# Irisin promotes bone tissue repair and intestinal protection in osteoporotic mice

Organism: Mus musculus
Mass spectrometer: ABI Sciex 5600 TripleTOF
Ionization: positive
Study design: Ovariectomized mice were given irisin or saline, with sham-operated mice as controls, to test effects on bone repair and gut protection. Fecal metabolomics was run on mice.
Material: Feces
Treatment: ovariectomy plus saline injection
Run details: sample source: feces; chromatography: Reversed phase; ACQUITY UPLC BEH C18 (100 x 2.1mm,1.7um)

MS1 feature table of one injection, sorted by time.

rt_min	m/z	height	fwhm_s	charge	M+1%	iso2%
4.41	423.2888	1.3e6	7	-	-	-
4.41	474.3292	1.2e6	13	-	-	-
4.41	456.3190	1.1e6	12	-	-	-
4.41	520.3088	1.1e6	10	-	-	-
4.41	348.2740	1.0e6	6	-	-	-
4.42	469.3314	3.7e6	9	1	23	-
4.42	345.1333	2.8e6	41	-	-	-
4.42	293.6502	2.6e6	11	-	-	-
4.42	249.1847	2.4e6	12	-	-	-
4.42	212.0197	1.9e6	5	-	-	-
4.42	143.1068	1.9e6	247	-	-	-
4.42	267.1952	1.9e6	5	-	-	-
4.42	556.3660	1.3e6	6	-	-	-
4.42	441.3000	1.3e6	16	-	-	-
4.42	337.2374	1.2e6	42	-	-	-
4.42	329.1016	1.0e6	39	-	-	-
4.42	414.2310	9.5e5	8	-	-	-
4.42	285.2058	9.5e5	7	-	-	-
4.42	414.3206	9.3e5	4	-	-	-
4.42	213.1484	8.9e5	13	-	-	-
4.43	487.3053	6.3e6	5	1	32	-
4.43	369.2427	5.2e6	24	1	26	-
4.43	163.0389	3.6e6	52	-	-	-
4.43	347.2215	1.5e6	6	-	-	-
4.43	440.3005	1.2e6	8	-	-	-
4.43	193.1585	1.1e6	20	-	-	-
4.43	365.2327	1.1e6	6	-	-	-
4.43	384.2743	9.4e5	3	-	-	-
4.44	276.1988	5.0e6	3	-	-	-
4.44	401.3368	2.4e6	4	-	-	-
4.44	439.2691	2.2e6	5	-	-	-
4.44	301.1071	1.7e6	53	-	-	-
4.44	369.1335	1.6e6	13	-	-	-
4.44	687.2426	1.4e6	8	-	-	-
4.44	151.1117	1.4e6	62	-	-	-
4.44	506.2776	1.4e6	6	-	-	-
4.44	389.1595	1.3e6	30	-	-	-
4.44	468.3686	1.2e6	5	-	-	-
4.44	939.5857	1.2e6	6	1	66	-
4.44	318.1731	1.1e6	3	-	-	-
